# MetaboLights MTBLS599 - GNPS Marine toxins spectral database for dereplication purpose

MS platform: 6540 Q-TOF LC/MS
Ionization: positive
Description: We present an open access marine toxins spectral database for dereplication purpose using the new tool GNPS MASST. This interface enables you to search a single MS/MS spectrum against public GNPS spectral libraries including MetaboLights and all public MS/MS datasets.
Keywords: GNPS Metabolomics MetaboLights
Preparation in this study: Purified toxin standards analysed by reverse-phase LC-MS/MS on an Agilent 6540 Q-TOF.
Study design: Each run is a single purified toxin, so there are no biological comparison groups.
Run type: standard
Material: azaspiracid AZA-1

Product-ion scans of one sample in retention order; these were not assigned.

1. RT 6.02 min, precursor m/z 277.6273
62.9224 <19>
67.0471 <18>
69.0628 <21>
70.0581 <14>
71.0780 <40>
73.0209 <14>
79.0455 <12>
81.0611 <17>
85.0921 <18>
87.0351 <12>
89.0503 <100>
91.0446 <13>
95.0753 <15>
133.0718 <15>

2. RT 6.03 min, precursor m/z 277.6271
62.9223 <18>
67.0472 <21>
69.0626 <24>
70.0581 <14>
71.0778 <39>
77.0304 <15>
79.0463 <13>
81.0611 <14>
85.0923 <16>
87.0347 <16>
89.0503 <100>
91.0442 <16>
95.0757 <16>
133.0723 <16>

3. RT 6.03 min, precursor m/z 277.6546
62.9282 <16>
67.0536 <17>
69.0689 <18>
70.0645 <15>
71.0487 <13>
71.0848 <37>
73.0271 <15>
81.0690 <13>
85.1002 <18>
87.0434 <13>
89.0590 <100>
91.0533 <14>
95.0843 <11>
133.0850 <15>

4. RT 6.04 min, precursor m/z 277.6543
62.9284 <20>
67.0535 <16>
69.0693 <16>
70.0646 <14>
71.0850 <44>
73.0276 <13>
81.0693 <12>
83.0844 <12>
85.1003 <15>
87.0435 <11>
89.0590 <100>
91.0532 <15>
95.0847 <14>
133.0851 <15>

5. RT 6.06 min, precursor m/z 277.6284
62.9224 <17>
67.0471 <16>
69.0630 <21>
70.0580 <19>
71.0782 <39>
73.0577 <13>
77.0304 <15>
81.0616 <15>
85.0923 <16>
87.0353 <20>
89.0505 <100>
91.0449 <15>
95.0755 <15>
133.0722 <17>

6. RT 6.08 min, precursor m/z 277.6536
62.9283 <20>
67.0535 <18>
69.0691 <14>
70.0650 <17>
71.0485 <10>
71.0847 <38>
73.0280 <13>
77.0377 <12>
81.0690 <15>
85.1006 <17>
87.0430 <17>
89.0591 <100>
91.0535 <11>
133.0849 <17>

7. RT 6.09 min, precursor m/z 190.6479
62.9280 <22>
67.0534 <18>
69.0693 <18>
70.0643 <17>
71.0848 <35>
73.0279 <14>
77.0380 <19>
81.0684 <15>
83.0844 <13>
85.1003 <13>
87.0433 <15>
89.0589 <100>
103.0203 <12>
133.0843 <23>

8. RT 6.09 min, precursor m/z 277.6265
62.9220 <25>
67.0474 <20>
69.0622 <22>
71.0416 <20>
71.0779 <35>
73.0205 <17>
77.0296 <17>
81.0612 <21>
85.0919 <18>
87.0349 <17>
89.0503 <100>
91.0443 <17>
95.0749 <19>
133.0719 <20>

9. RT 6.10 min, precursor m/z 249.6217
62.9282 <22>
67.0534 <21>
69.0693 <19>
70.0646 <20>
71.0852 <35>
77.0378 <17>
81.0688 <19>
83.0848 <15>
87.0429 <23>
89.0588 <100>
91.0532 <16>
95.0846 <16>
103.0202 <15>
133.0848 <20>

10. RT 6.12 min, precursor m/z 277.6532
62.9286 <35>
67.0534 <26>
69.0691 <28>
70.0647 <19>
71.0850 <38>
73.0274 <20>
77.0381 <22>
81.0689 <22>
85.1002 <21>
87.0429 <24>
89.0589 <100>
91.0532 <18>
95.0842 <18>
133.0851 <26>

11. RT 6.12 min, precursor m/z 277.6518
60.0436 <22>
62.9281 <29>
67.0530 <22>
69.0691 <24>
70.0647 <23>
71.0850 <44>
73.0278 <21>
77.0379 <22>
81.0692 <24>
85.1004 <23>
87.0431 <20>
89.0592 <100>
95.0843 <20>
133.0853 <25>

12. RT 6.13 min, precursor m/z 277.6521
60.0443 <34>
62.9281 <24>
67.0536 <25>
69.0694 <26>
71.0486 <16>
71.0850 <35>
73.0281 <18>
77.0377 <22>
81.0692 <17>
85.1003 <18>
87.0434 <18>
89.0589 <100>
95.0846 <21>
133.0852 <20>

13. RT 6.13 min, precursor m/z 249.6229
60.0440 <51>
62.9283 <26>
67.0534 <22>
69.0693 <24>
71.0850 <31>
73.0272 <18>
77.0376 <25>
79.0536 <16>
81.0692 <22>
87.0434 <20>
89.0589 <100>
91.0532 <18>
95.0845 <22>
133.0848 <28>

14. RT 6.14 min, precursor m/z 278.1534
60.0437 <84>
62.9283 <25>
67.0537 <20>
69.0690 <19>
71.0480 <17>
71.0849 <31>
77.0378 <23>
81.0693 <18>
83.0844 <17>
87.0430 <15>
89.0591 <100>
91.0534 <20>
95.0845 <17>
133.0845 <23>

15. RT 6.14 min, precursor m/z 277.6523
60.0437 <100>
62.9282 <20>
67.0536 <27>
69.0690 <23>
70.0645 <20>
71.0482 <20>
71.0850 <41>
73.0280 <17>
77.0378 <27>
81.0688 <18>
87.0431 <19>
89.0589 <93>
95.0846 <17>
133.0850 <26>

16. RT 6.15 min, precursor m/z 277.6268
60.0383 <100>
62.9221 <18>
67.0471 <19>
69.0631 <21>
70.0585 <15>
71.0782 <32>
77.0306 <25>
81.0612 <20>
85.0924 <15>
87.0348 <17>
89.0506 <85>
91.0449 <15>
95.0756 <15>
133.0727 <19>

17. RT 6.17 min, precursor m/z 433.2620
60.0439 <89>
62.9280 <20>
67.0536 <15>
69.0692 <16>
71.0483 <15>
71.0849 <26>
77.0378 <22>
81.0691 <22>
83.0846 <12>
87.0433 <21>
89.0591 <100>
91.0531 <13>
95.0850 <13>
133.0848 <25>

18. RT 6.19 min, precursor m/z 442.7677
60.0438 <24>
62.9284 <12>
67.0538 <15>
69.0692 <12>
70.0642 <12>
71.0486 <11>
71.0847 <21>
77.0380 <16>
81.0693 <14>
83.0850 <11>
87.0433 <15>
89.0590 <100>
95.0846 <14>
133.0848 <22>

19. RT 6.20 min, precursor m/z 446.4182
60.0380 <16>
62.9226 <13>
67.0474 <15>
69.0628 <15>
71.0418 <11>
71.0779 <23>
77.0307 <11>
79.0462 <11>
81.0615 <12>
85.0924 <10>
87.0350 <17>
89.0506 <100>
95.0758 <13>
133.0728 <24>

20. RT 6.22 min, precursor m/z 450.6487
60.0387 <10>
62.9220 <12>
67.0476 <13>
69.0627 <12>
70.0582 <11>
71.0780 <20>
81.0611 <11>
85.0925 <10>
87.0351 <14>
89.0506 <100>
91.0447 <10>
95.0754 <11>
133.0724 <27>
283.2356 <7>

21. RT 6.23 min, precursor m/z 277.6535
60.0440 <7>
62.9282 <10>
67.0538 <8>
69.0691 <11>
71.0851 <17>
73.0278 <8>
79.0535 <7>
81.0692 <9>
85.1004 <8>
87.0434 <11>
89.0592 <100>
91.0531 <8>
95.0845 <9>
133.0848 <20>

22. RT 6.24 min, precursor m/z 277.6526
62.9284 <11>
67.0533 <8>
69.0687 <9>
70.0648 <9>
71.0484 <8>
71.0849 <15>
73.0279 <8>
77.0378 <9>
81.0692 <10>
83.0849 <7>
87.0432 <13>
89.0591 <100>
95.0843 <8>
133.0852 <21>

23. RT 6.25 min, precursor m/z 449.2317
62.9223 <9>
67.0470 <8>
69.0628 <8>
70.0573 <6>
71.0414 <5>
71.0782 <10>
77.0308 <7>
81.0614 <7>
83.0767 <6>
87.0349 <11>
89.0504 <100>
91.0445 <6>
95.0755 <8>
133.0721 <16>

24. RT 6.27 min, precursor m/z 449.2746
62.9285 <7>
67.0533 <8>
69.0693 <6>
70.0644 <5>
71.0490 <5>
71.0847 <11>
73.0278 <6>
77.0375 <6>
81.0689 <5>
85.1007 <5>
87.0433 <9>
89.0591 <100>
95.0844 <6>
133.0851 <16>

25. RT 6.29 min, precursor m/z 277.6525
60.0441 <5>
62.9282 <7>
67.0534 <6>
69.0691 <7>
70.0649 <7>
71.0848 <12>
77.0380 <6>
81.0693 <6>
83.0843 <4>
87.0432 <10>
89.0591 <100>
90.0625 <5>
95.0845 <7>
133.0848 <15>

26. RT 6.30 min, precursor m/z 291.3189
62.9281 <7>
67.0532 <7>
69.0694 <8>
70.0648 <6>
71.0483 <5>
71.0847 <13>
77.0380 <6>
81.0690 <5>
85.1004 <6>
87.0431 <10>
89.0591 <100>
91.0539 <5>
95.0843 <6>
133.0847 <15>

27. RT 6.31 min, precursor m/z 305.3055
62.9227 <8>
67.0475 <9>
69.0629 <6>
71.0785 <12>
77.0307 <7>
79.0464 <5>
81.0618 <6>
83.0777 <5>
85.0926 <5>
87.0352 <8>
89.0510 <100>
91.0449 <6>
95.0755 <6>
133.0727 <12>

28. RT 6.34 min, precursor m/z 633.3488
62.9282 <8>
67.0535 <10>
69.0691 <11>
71.0848 <15>
73.0278 <8>
77.0381 <9>
81.0689 <7>
83.0844 <6>
85.0998 <7>
87.0437 <9>
89.0592 <100>
91.0535 <6>
95.0844 <8>
133.0854 <14>

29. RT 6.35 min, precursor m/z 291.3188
62.9283 <12>
67.0539 <10>
69.0691 <11>
70.0650 <10>
71.0850 <17>
77.0379 <12>
81.0690 <12>
85.1003 <8>
87.0434 <14>
89.0590 <100>
91.0540 <7>
95.0845 <8>
133.0849 <13>
283.2607 <7>

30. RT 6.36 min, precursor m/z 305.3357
62.9283 <12>
67.0533 <12>
69.0693 <12>
70.0650 <10>
71.0847 <20>
73.0272 <10>
77.0379 <10>
81.0692 <10>
83.0847 <10>
85.1004 <11>
87.0434 <10>
89.0590 <100>
91.0535 <12>
133.0856 <12>

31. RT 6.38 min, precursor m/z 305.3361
62.9285 <16>
67.0533 <21>
69.0693 <19>
71.0848 <26>
73.0273 <11>
77.0376 <14>
81.0688 <19>
83.0849 <12>
85.1006 <14>
87.0429 <16>
89.0590 <100>
91.0536 <15>
95.0845 <13>
133.0850 <17>

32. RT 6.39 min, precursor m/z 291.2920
62.9228 <17>
67.0476 <17>
69.0633 <21>
71.0781 <26>
73.0210 <14>
77.0306 <14>
79.0457 <11>
81.0617 <17>
87.0355 <15>
89.0509 <100>
91.0452 <19>
95.0755 <19>
133.0727 <17>
283.2354 <13>

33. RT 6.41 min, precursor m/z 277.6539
62.9285 <21>
67.0534 <19>
69.0694 <21>
70.0645 <15>
71.0848 <29>
77.0377 <13>
81.0693 <17>
83.0847 <18>
85.1005 <17>
87.0433 <20>
89.0591 <100>
91.0533 <25>
95.0849 <21>
133.0857 <17>

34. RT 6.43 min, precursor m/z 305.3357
62.9285 <18>
67.0534 <22>
69.0692 <21>
70.0649 <18>
71.0489 <15>
71.0851 <27>
73.0279 <17>
81.0691 <21>
85.1007 <15>
89.0590 <100>
91.0533 <22>
95.0848 <20>
133.0857 <20>
283.2613 <17>

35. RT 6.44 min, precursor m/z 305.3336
62.9282 <19>
67.0534 <21>
69.0693 <17>
70.0643 <14>
71.0848 <33>
77.0380 <15>
81.0690 <22>
83.0845 <17>
87.0433 <18>
89.0589 <100>
91.0537 <16>
95.0852 <19>
133.0850 <19>
283.2610 <16>

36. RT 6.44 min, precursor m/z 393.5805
62.9285 <18>
67.0534 <21>
69.0690 <27>
70.0647 <18>
71.0850 <36>
77.0372 <16>
81.0691 <22>
83.0846 <17>
85.1006 <16>
87.0430 <17>
89.0588 <100>
91.0532 <15>
95.0844 <17>
133.0854 <21>

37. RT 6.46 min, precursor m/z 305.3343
62.9282 <20>
67.0535 <21>
69.0691 <22>
71.0849 <35>
73.0276 <20>
81.0693 <18>
83.0852 <19>
85.1002 <22>
87.0432 <18>
89.0588 <100>
91.0536 <19>
95.0846 <25>
133.0857 <19>
283.2612 <17>

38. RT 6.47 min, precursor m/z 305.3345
62.9283 <19>
67.0536 <22>
69.0690 <30>
70.0651 <16>
71.0849 <55>
73.0280 <20>
81.0689 <23>
83.0847 <19>
85.1007 <19>
89.0591 <100>
91.0529 <16>
95.0845 <23>
133.0852 <16>
283.2620 <19>

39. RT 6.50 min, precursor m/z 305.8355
62.9283 <25>
67.0535 <24>
69.0692 <31>
71.0847 <44>
73.0277 <21>
77.0378 <20>
81.0690 <22>
83.0849 <18>
85.1005 <18>
87.0433 <18>
89.0591 <100>
95.0848 <21>
119.0844 <23>
133.0857 <19>

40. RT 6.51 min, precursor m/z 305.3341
62.9284 <21>
67.0534 <27>
69.0689 <22>
71.0846 <39>
73.0277 <19>
77.0377 <17>
81.0691 <20>
85.1003 <22>
89.0587 <100>
91.0533 <19>
95.0845 <29>
119.0843 <24>
133.0850 <25>
283.2615 <26>

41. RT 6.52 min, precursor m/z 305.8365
62.9284 <25>
67.0534 <26>
69.0693 <31>
71.0849 <36>
73.0274 <22>
77.0380 <21>
81.0691 <24>
85.1004 <20>
87.0426 <20>
89.0587 <100>
95.0846 <25>
119.0840 <29>
133.0848 <20>
283.2611 <26>

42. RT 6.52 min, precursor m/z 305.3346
62.9282 <24>
67.0534 <28>
69.0689 <22>
71.0848 <37>
73.0275 <20>
77.0379 <19>
81.0690 <19>
87.0436 <17>
89.0591 <100>
95.0845 <22>
109.0999 <18>
119.0839 <26>
133.0853 <19>
283.2607 <22>

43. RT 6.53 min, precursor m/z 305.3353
62.9286 <17>
67.0538 <21>
69.0690 <23>
70.0644 <16>
71.0847 <38>
73.0277 <22>
81.0686 <25>
85.1003 <19>
89.0590 <100>
91.0537 <18>
95.0845 <23>
119.0842 <31>
133.0847 <22>
283.2611 <22>

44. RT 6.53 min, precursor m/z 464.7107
62.9281 <23>
67.0532 <25>
69.0692 <27>
70.0645 <19>
71.0486 <18>
71.0848 <36>
77.0378 <21>
81.0688 <26>
87.0430 <18>
89.0589 <100>
95.0846 <23>
119.0842 <26>
133.0853 <22>
283.2603 <24>

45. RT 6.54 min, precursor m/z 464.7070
62.9282 <22>
67.0534 <30>
69.0693 <29>
70.0647 <23>
71.0848 <36>
73.0275 <21>
77.0382 <20>
81.0688 <28>
85.1005 <20>
89.0587 <100>
95.0842 <21>
119.0844 <30>
133.0849 <23>
283.2618 <28>

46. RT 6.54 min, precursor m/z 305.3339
62.9280 <18>
67.0533 <23>
69.0696 <26>
71.0847 <37>
73.0274 <16>
77.0379 <16>
81.0691 <24>
83.0844 <16>
87.0433 <18>
89.0590 <100>
95.0847 <20>
119.0841 <20>
133.0854 <16>
283.2618 <23>

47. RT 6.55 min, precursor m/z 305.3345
60.0803 <18>
62.9284 <23>
67.0533 <25>
69.0691 <22>
71.0851 <37>
73.0280 <22>
77.0378 <17>
81.0693 <24>
87.0431 <18>
89.0587 <100>
95.0845 <25>
119.0841 <18>
133.0846 <23>
283.2617 <27>

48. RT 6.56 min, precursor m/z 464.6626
62.9225 <23>
67.0473 <22>
69.0628 <19>
71.0415 <18>
71.0780 <32>
73.0206 <19>
81.0614 <22>
83.0768 <17>
87.0350 <20>
89.0508 <100>
95.0756 <20>
109.0898 <15>
133.0725 <20>
283.2351 <21>

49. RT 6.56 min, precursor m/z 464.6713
60.0753 <25>
62.9234 <19>
67.0480 <23>
69.0632 <24>
71.0424 <16>
71.0790 <36>
73.0219 <18>
81.0625 <21>
87.0362 <17>
89.0517 <100>
91.0459 <15>
95.0766 <22>
133.0742 <22>
283.2381 <23>

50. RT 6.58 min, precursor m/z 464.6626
60.0744 <36>
67.0467 <22>
69.0625 <22>
71.0776 <30>
81.0607 <19>
83.0405 <25>
89.0502 <100>
91.0445 <18>
95.0752 <19>
133.0722 <21>
147.1012 <33>
283.2336 <18>
336.9886 <88>
393.0449 <54>

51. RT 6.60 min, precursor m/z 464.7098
60.0802 <22>
67.0535 <24>
69.0693 <33>
71.0484 <26>
71.0847 <38>
81.0691 <22>
83.0485 <23>
83.0846 <21>
89.0589 <100>
95.0844 <26>
133.0861 <26>
147.1157 <41>
337.0217 <99>
393.0842 <51>

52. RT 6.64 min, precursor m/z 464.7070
62.9284 <14>
67.0537 <15>
69.0692 <16>
71.0485 <13>
71.0849 <24>
73.0277 <16>
81.0689 <15>
83.0847 <12>
87.0435 <12>
89.0589 <100>
91.0531 <12>
95.0846 <17>
133.0846 <21>
283.2616 <18>

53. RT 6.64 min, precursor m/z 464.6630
62.9221 <12>
67.0469 <14>
69.0624 <15>
71.0418 <11>
71.0779 <26>
73.0204 <16>
81.0610 <13>
83.0765 <10>
85.0922 <12>
87.0351 <12>
89.0502 <100>
95.0751 <12>
133.0718 <21>
283.2343 <17>

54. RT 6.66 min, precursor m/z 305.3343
62.9282 <11>
67.0534 <15>
69.0688 <13>
71.0481 <12>
71.0850 <19>
73.0279 <15>
81.0689 <14>
85.1002 <11>
87.0431 <11>
89.0588 <100>
95.0845 <15>
109.0996 <10>
133.0845 <18>
283.2613 <16>

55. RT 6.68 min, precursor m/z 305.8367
62.9281 <11>
67.0533 <12>
69.0691 <16>
71.0850 <20>
73.0274 <13>
77.0378 <10>
81.0688 <12>
83.0845 <10>
85.1001 <9>
87.0432 <11>
89.0589 <100>
95.0849 <10>
133.0849 <19>
283.2614 <17>

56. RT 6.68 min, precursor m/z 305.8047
62.9219 <9>
67.0466 <12>
69.0622 <12>
71.0776 <17>
73.0204 <12>
77.0302 <10>
81.0610 <13>
83.0765 <12>
85.0918 <10>
87.0341 <10>
89.0501 <100>
95.0748 <13>
133.0716 <16>
283.2333 <14>

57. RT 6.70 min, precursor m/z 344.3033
67.0470 <18>
69.0623 <13>
71.0414 <10>
71.0778 <20>
73.0207 <12>
77.0302 <10>
81.0614 <16>
83.0766 <12>
87.0346 <12>
89.0500 <100>
95.0751 <16>
109.0890 <11>
133.0715 <14>
283.2329 <16>

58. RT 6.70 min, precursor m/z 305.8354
67.0534 <18>
69.0692 <19>
71.0485 <10>
71.0848 <26>
81.0692 <18>
83.0845 <12>
85.1002 <11>
87.0428 <12>
89.0591 <100>
91.0536 <9>
95.0846 <19>
109.0999 <12>
133.0849 <14>
283.2619 <15>

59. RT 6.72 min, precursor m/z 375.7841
67.0535 <26>
69.0694 <21>
71.0482 <11>
71.0850 <29>
81.0688 <19>
83.0848 <17>
85.1002 <17>
87.0430 <11>
89.0589 <100>
91.0535 <13>
95.0844 <23>
109.1002 <18>
133.0852 <16>
283.2613 <16>

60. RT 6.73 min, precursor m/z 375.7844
67.0534 <23>
69.0692 <24>
71.0847 <37>
73.0275 <12>
81.0689 <24>
83.0847 <17>
85.1000 <15>
87.0433 <12>
89.0589 <100>
95.0848 <28>
97.1000 <13>
109.1002 <16>
133.0858 <18>
283.2614 <21>

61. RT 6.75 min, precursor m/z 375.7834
67.0534 <26>
69.0692 <24>
71.0482 <13>
71.0848 <35>
81.0687 <26>
83.0845 <14>
85.1005 <16>
87.0430 <15>
89.0588 <100>
91.0533 <12>
95.0844 <27>
109.1001 <15>
133.0843 <12>
283.2614 <17>

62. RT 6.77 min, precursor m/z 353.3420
62.9285 <14>
67.0536 <24>
69.0692 <24>
71.0487 <16>
71.0846 <31>
77.0377 <14>
81.0689 <24>
83.0847 <17>
89.0590 <100>
91.0537 <15>
95.0847 <28>
109.0998 <18>
133.0856 <16>
283.2618 <24>

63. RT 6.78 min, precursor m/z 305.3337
67.0534 <25>
69.0691 <26>
71.0481 <15>
71.0849 <35>
77.0380 <14>
81.0690 <29>
83.0845 <14>
85.0997 <16>
87.0431 <16>
89.0590 <100>
95.0845 <25>
109.1003 <17>
133.0850 <15>
283.2613 <26>

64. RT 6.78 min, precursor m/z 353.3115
62.9223 <18>
67.0468 <25>
69.0624 <24>
71.0779 <31>
81.0615 <25>
83.0766 <17>
85.0923 <19>
87.0353 <15>
89.0503 <100>
91.0444 <16>
95.0753 <23>
133.0722 <15>
283.2340 <26>
311.2621 <14>

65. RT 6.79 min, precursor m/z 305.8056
62.9219 <14>
67.0466 <20>
69.0622 <21>
71.0412 <16>
71.0775 <33>
81.0612 <18>
83.0762 <14>
85.0918 <17>
89.0500 <100>
91.0444 <14>
95.0749 <21>
109.0891 <15>
133.0718 <16>
283.2337 <25>

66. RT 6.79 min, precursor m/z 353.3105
62.9221 <17>
67.0470 <20>
69.0624 <22>
71.0777 <33>
77.0303 <15>
81.0611 <20>
83.0764 <19>
85.0918 <17>
89.0502 <100>
95.0751 <22>
109.0892 <17>
133.0718 <18>
283.2337 <33>
311.2613 <17>

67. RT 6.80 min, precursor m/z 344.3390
62.9281 <21>
67.0532 <28>
69.0688 <25>
71.0848 <50>
77.0378 <17>
79.0534 <16>
81.0687 <25>
83.0849 <23>
89.0589 <100>
95.0844 <28>
109.1000 <19>
133.0849 <21>
283.2610 <35>
311.2920 <16>

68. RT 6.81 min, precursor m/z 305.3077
62.9229 <21>
67.0476 <29>
69.0629 <22>
70.0583 <16>
71.0789 <34>
81.0620 <21>
83.0775 <17>
85.0930 <17>
87.0362 <16>
89.0513 <100>
91.0454 <16>
95.0765 <20>
133.0738 <18>
283.2368 <27>

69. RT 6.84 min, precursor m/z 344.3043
62.9220 <20>
67.0472 <25>
69.0620 <30>
71.0781 <37>
81.0610 <26>
83.0764 <18>
85.0916 <22>
87.0353 <17>
89.0503 <100>
95.0748 <27>
109.0897 <19>
133.0716 <18>
283.2343 <36>
311.2622 <25>

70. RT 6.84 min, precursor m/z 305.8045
60.0378 <19>
62.9219 <24>
67.0465 <26>
69.0625 <30>
70.0577 <21>
71.0776 <48>
77.0298 <22>
81.0602 <36>
85.0916 <21>
89.0498 <100>
91.0445 <22>
95.0749 <32>
133.0725 <21>
283.2333 <41>

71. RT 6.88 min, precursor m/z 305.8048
62.9220 <27>
67.0469 <33>
69.0621 <29>
70.0573 <20>
71.0777 <48>
77.0299 <20>
81.0613 <25>
83.0763 <23>
85.0916 <23>
89.0498 <100>
91.0442 <21>
95.0748 <25>
133.0719 <22>
283.2336 <41>

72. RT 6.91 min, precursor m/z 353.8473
62.9283 <26>
67.0531 <28>
69.0691 <27>
70.0643 <18>
71.0847 <49>
73.0276 <18>
77.0380 <20>
81.0690 <27>
85.1002 <19>
87.0434 <20>
89.0589 <100>
95.0843 <25>
283.2614 <44>
311.2925 <21>

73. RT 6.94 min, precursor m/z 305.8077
60.0383 <36>
62.9227 <32>
67.0471 <41>
69.0623 <38>
71.0781 <46>
77.0309 <25>
81.0614 <31>
83.0767 <26>
85.0928 <27>
89.0506 <100>
91.0450 <23>
95.0755 <30>
109.0903 <23>
283.2352 <47>

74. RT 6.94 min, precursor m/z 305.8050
60.0379 <57>
62.9221 <28>
67.0469 <32>
69.0625 <34>
71.0416 <22>
71.0778 <43>
73.0207 <22>
81.0608 <31>
83.0763 <21>
85.0920 <21>
87.0349 <24>
89.0501 <100>
95.0753 <33>
283.2330 <41>

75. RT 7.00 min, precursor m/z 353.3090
60.0377 <26>
62.9220 <27>
67.0468 <40>
69.0621 <32>
71.0417 <27>
71.0779 <45>
81.0608 <41>
83.0764 <25>
89.0498 <100>
91.0442 <23>
95.0748 <29>
109.0890 <29>
283.2331 <64>
311.2616 <24>

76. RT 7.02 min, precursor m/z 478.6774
62.9223 <35>
67.0475 <28>
69.0625 <32>
70.0582 <19>
71.0415 <21>
71.0781 <47>
81.0611 <37>
83.0766 <22>
89.0504 <100>
91.0446 <24>
95.0753 <30>
109.0893 <22>
283.2346 <47>
311.2630 <28>

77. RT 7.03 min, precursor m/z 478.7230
62.9280 <33>
67.0532 <35>
69.0692 <37>
71.0483 <29>
71.0849 <48>
77.0377 <28>
81.0690 <34>
85.1003 <22>
87.0435 <24>
89.0591 <100>
91.0535 <27>
95.0844 <37>
283.2616 <49>
311.2928 <31>

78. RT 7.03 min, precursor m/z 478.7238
60.0440 <25>
62.9282 <33>
67.0535 <39>
69.0692 <36>
71.0484 <28>
71.0847 <47>
81.0691 <35>
83.0846 <23>
85.1002 <26>
89.0589 <100>
95.0841 <27>
109.0997 <28>
283.2613 <53>
311.2922 <26>

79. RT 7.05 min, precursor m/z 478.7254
62.9283 <31>
67.0535 <33>
69.0693 <30>
71.0483 <27>
71.0848 <45>
81.0690 <32>
83.0845 <24>
85.1004 <26>
89.0589 <100>
91.0535 <24>
95.0844 <35>
109.1001 <24>
283.2618 <52>
311.2923 <29>

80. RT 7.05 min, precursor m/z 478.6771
60.0380 <24>
62.9221 <33>
67.0470 <42>
69.0628 <37>
71.0419 <32>
71.0779 <47>
77.0301 <26>
81.0609 <37>
83.0766 <24>
85.0920 <24>
89.0500 <100>
91.0447 <28>
95.0752 <38>
283.2342 <51>

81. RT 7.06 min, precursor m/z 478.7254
62.9285 <32>
67.0536 <32>
69.0694 <32>
70.0644 <23>
71.0484 <28>
71.0846 <46>
81.0690 <29>
83.0845 <26>
89.0591 <100>
91.0533 <24>
95.0840 <22>
109.0998 <21>
283.2615 <46>
311.2927 <23>

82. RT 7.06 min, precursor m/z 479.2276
62.9285 <37>
67.0534 <32>
69.0692 <36>
71.0482 <33>
71.0849 <54>
81.0688 <34>
83.0846 <34>
85.1005 <25>
89.0588 <100>
91.0533 <24>
95.0842 <43>
109.1002 <23>
283.2616 <60>
311.2926 <31>

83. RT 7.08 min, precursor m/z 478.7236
62.9285 <32>
67.0538 <35>
69.0693 <39>
70.0643 <25>
71.0484 <31>
71.0847 <47>
81.0691 <32>
83.0845 <27>
89.0586 <100>
91.0536 <27>
95.0844 <35>
109.0996 <27>
133.0850 <32>
283.2617 <49>

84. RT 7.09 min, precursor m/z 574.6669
60.0381 <34>
62.9224 <41>
67.0473 <33>
69.0627 <39>
71.0421 <27>
71.0786 <46>
77.0304 <24>
81.0615 <31>
83.0770 <23>
89.0507 <100>
95.0759 <39>
109.0896 <24>
283.2355 <45>
311.2639 <29>

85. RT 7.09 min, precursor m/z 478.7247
60.0439 <25>
62.9280 <37>
67.0531 <29>
69.0692 <28>
71.0482 <23>
71.0847 <41>
77.0380 <23>
81.0693 <30>
83.0845 <25>
89.0587 <100>
95.0847 <37>
109.1002 <25>
283.2611 <51>
311.2920 <25>

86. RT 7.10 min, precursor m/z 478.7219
60.0443 <30>
62.9282 <42>
67.0532 <39>
69.0689 <41>
71.0850 <50>
73.0279 <28>
81.0691 <34>
83.0852 <28>
85.1006 <25>
89.0588 <100>
95.0845 <39>
109.0998 <27>
283.2612 <57>
311.2920 <30>

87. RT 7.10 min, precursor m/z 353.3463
62.9285 <36>
67.0535 <37>
69.0689 <38>
70.0645 <26>
71.0482 <27>
71.0847 <44>
77.0379 <28>
79.0532 <27>
81.0690 <35>
87.0434 <28>
89.0588 <100>
95.0846 <42>
283.2615 <54>
311.2930 <33>

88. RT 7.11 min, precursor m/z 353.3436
60.0437 <24>
62.9282 <35>
67.0534 <33>
69.0692 <32>
71.0850 <38>
77.0378 <22>
81.0690 <23>
83.0842 <27>
89.0589 <100>
91.0534 <22>
95.0841 <32>
109.1001 <23>
283.2611 <43>
311.2928 <27>

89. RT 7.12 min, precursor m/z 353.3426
62.9282 <39>
67.0536 <40>
69.0689 <33>
71.0485 <25>
71.0851 <58>
73.0280 <27>
81.0688 <34>
83.0845 <30>
87.0434 <33>
89.0590 <100>
95.0845 <33>
133.0851 <24>
283.2614 <51>
311.2921 <32>

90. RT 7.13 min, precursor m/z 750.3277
62.9283 <45>
64.9263 <24>
67.0533 <32>
69.0693 <33>
70.0648 <24>
71.0480 <26>
71.0849 <50>
81.0693 <39>
83.0846 <24>
87.0436 <26>
89.0589 <100>
95.0843 <31>
283.2618 <49>
311.2921 <26>

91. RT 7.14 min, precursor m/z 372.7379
62.9283 <29>
67.0532 <36>
69.0695 <46>
71.0481 <25>
71.0849 <58>
79.0534 <25>
81.0692 <42>
83.0846 <27>
85.1002 <26>
89.0588 <100>
95.0844 <40>
109.1004 <28>
283.2615 <51>
311.2921 <34>
